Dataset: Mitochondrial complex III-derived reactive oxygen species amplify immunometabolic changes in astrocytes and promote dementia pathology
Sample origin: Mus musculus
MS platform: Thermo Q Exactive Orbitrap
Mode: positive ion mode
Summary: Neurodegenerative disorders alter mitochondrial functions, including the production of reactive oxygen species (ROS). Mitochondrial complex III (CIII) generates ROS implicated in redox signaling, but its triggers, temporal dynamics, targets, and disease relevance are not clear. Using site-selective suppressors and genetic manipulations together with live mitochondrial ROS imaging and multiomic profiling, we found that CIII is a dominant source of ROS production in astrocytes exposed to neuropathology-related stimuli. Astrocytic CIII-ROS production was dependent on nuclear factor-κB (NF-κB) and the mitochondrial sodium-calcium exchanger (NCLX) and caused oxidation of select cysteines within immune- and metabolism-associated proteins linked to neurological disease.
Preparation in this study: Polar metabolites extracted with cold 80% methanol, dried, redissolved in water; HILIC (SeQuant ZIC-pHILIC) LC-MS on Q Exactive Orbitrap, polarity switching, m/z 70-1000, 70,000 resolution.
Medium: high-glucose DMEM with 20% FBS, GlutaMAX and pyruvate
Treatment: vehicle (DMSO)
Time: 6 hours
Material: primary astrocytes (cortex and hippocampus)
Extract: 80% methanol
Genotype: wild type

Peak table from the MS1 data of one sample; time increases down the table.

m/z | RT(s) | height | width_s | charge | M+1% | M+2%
226.073 | 531 | 2.9e5 | 114 | - | - | -
142.035 | 531 | 2.4e5 | 148 | - | - | -
450.057 | 531 | 6.8e4 | 9 | - | - | -
277.051 | 531 | 6.1e4 | 11 | - | - | -
244.079 | 531 | 6.0e4 | 11 | - | - | -
89.060 | 531 | 5.9e4 | 158 | - | - | -
529.103 | 531 | 5.4e4 | 13 | - | - | -
218.027 | 531 | 5.1e4 | 12 | - | - | -
301.017 | 531 | 4.6e4 | 9 | - | - | -
168.051 | 532 | 2.8e5 | 132 | - | - | -
186.043 | 532 | 1.4e5 | 71 | - | - | -
280.138 | 532 | 1.1e5 | 16 | - | - | -
104.134 | 532 | 1.1e5 | 5 | - | - | -
206.068 | 532 | 5.3e4 | 30 | - | - | -
182.072 | 533 | 2.5e5 | 11 | - | - | -
327.079 | 533 | 2.0e5 | 26 | - | - | -
126.021 | 533 | 1.8e5 | 98 | - | - | -
125.025 | 533 | 1.7e5 | 89 | - | - | -
484.114 | 533 | 1.1e5 | 17 | - | - | -
123.040 | 533 | 1.0e5 | 79 | - | - | -
548.108 | 533 | 8.5e4 | 23 | 1 | 57 | -
182.069 | 533 | 7.6e4 | 18 | - | - | -
530.083 | 533 | 6.7e4 | 12 | - | - | -
123.074 | 533 | 6.4e4 | 23 | - | - | -
324.092 | 533 | 6.3e4 | 18 | - | - | -
308.046 | 533 | 5.8e4 | 13 | - | - | -
202.122 | 533 | 5.1e4 | 54 | - | - | -
407.096 | 533 | 3.9e4 | 10 | - | - | -
308.063 | 535 | 1.7e5 | 28 | - | - | -
121.065 | 535 | 8.1e4 | 16 | - | - | -
405.072 | 535 | 6.4e4 | 21 | - | - | -
426.150 | 535 | 6.2e4 | 12 | - | - | -
482.090 | 535 | 5.8e4 | 16 | - | - | -
266.062 | 535 | 5.3e4 | 21 | - | - | -
266.108 | 535 | 5.1e4 | 7 | - | - | -
221.185 | 536 | 4.4e5 | 7 | - | - | -
207.206 | 536 | 4.0e5 | 7 | - | - | -
270.202 | 536 | 3.5e5 | 7 | - | - | -
587.170 | 536 | 1.7e5 | 14 | - | - | -
184.088 | 536 | 8.6e4 | 16 | - | - | -
293.576 | 536 | 7.3e4 | 10 | - | - | -
729.165 | 536 | 6.1e4 | 17 | - | - | -
255.146 | 536 | 5.2e4 | 6 | - | - | -
266.068 | 536 | 4.4e4 | 18 | - | - | -
571.110 | 536 | 4.0e4 | 8 | - | - | -
118.065 | 537 | 2.6e5 | 16 | - | - | -
395.098 | 537 | 2.4e5 | 12 | 2 | 64 | -
182.088 | 537 | 2.2e5 | 17 | - | - | -
164.067 | 537 | 2.2e5 | 140 | - | - | -
264.071 | 537 | 2.2e5 | 21 | - | - | -
394.593 | 537 | 1.8e5 | 16 | - | - | -
564.176 | 537 | 1.7e5 | 13 | - | - | -
526.125 | 537 | 1.7e5 | 17 | 1 | 44 | 47
309.059 | 537 | 1.6e5 | 28 | - | - | -
445.146 | 537 | 1.5e5 | 14 | 1 | 40 | -
388.057 | 537 | 1.3e5 | 27 | - | - | -
485.635 | 537 | 1.3e5 | 8 | - | - | -
286.053 | 537 | 1.2e5 | 26 | - | - | -
487.139 | 537 | 1.2e5 | 10 | 2 | 45 | -
528.104 | 537 | 1.1e5 | 17 | - | - | -
383.103 | 537 | 9.4e4 | 19 | - | - | -
465.093 | 537 | 9.0e4 | 7 | - | - | -
587.661 | 537 | 8.8e4 | 6 | - | - | -
147.117 | 537 | 7.9e4 | 23 | - | - | -
116.107 | 537 | 7.0e4 | 14 | - | - | -
577.679 | 537 | 5.1e4 | 6 | - | - | -
608.114 | 537 | 5.0e4 | 23 | - | - | -
185.049 | 537 | 4.4e4 | 8 | - | - | -
261.144 | 538 | 4.5e5 | 17 | 1 | 12 | -
104.078 | 538 | 2.0e5 | 10 | - | - | -
486.139 | 538 | 1.5e5 | 8 | 2 | 63 | -
226.045 | 538 | 1.5e5 | 21 | - | - | -
183.078 | 538 | 1.5e5 | 13 | - | - | -
768.229 | 538 | 1.5e5 | 11 | 1 | 61 | 46
104.120 | 538 | 1.4e5 | 6 | - | - | -
396.098 | 538 | 1.4e5 | 11 | 2 | 58 | -
588.169 | 538 | 1.2e5 | 10 | 1 | 62 | -
114.558 | 538 | 1.1e5 | 21 | - | - | -
260.073 | 538 | 9.9e4 | 17 | - | - | -
104.092 | 538 | 9.6e4 | 8 | - | - | -
137.060 | 538 | 6.4e4 | 11 | - | - | -
158.096 | 538 | 5.8e4 | 155 | - | - | -
576.676 | 538 | 4.9e4 | 8 | - | - | -
496.618 | 538 | 4.6e4 | 7 | - | - | -
147.044 | 539 | 4.8e5 | 17 | - | - | -
144.048 | 539 | 4.0e5 | 27 | - | - | -
104.113 | 539 | 2.5e5 | 12 | - | - | -
647.177 | 539 | 2.5e5 | 13 | 1 | 62 | 26
144.102 | 539 | 1.8e5 | 22 | - | - | -
444.134 | 539 | 1.5e5 | 14 | - | - | -
466.117 | 539 | 1.4e5 | 23 | 1 | 38 | -
209.078 | 539 | 1.4e5 | 131 | - | - | -
649.154 | 539 | 1.3e5 | 16 | - | - | -
507.130 | 539 | 1.0e5 | 16 | 1 | 23 | -
164.070 | 539 | 6.5e4 | 21 | - | - | -
107.049 | 539 | 5.5e4 | 10 | - | - | -
161.117 | 539 | 5.1e4 | 16 | - | - | -
286.103 | 539 | 4.9e4 | 13 | - | - | -
509.109 | 539 | 4.9e4 | 12 | - | - | -
188.070 | 539 | 4.2e4 | 18 | - | - | -
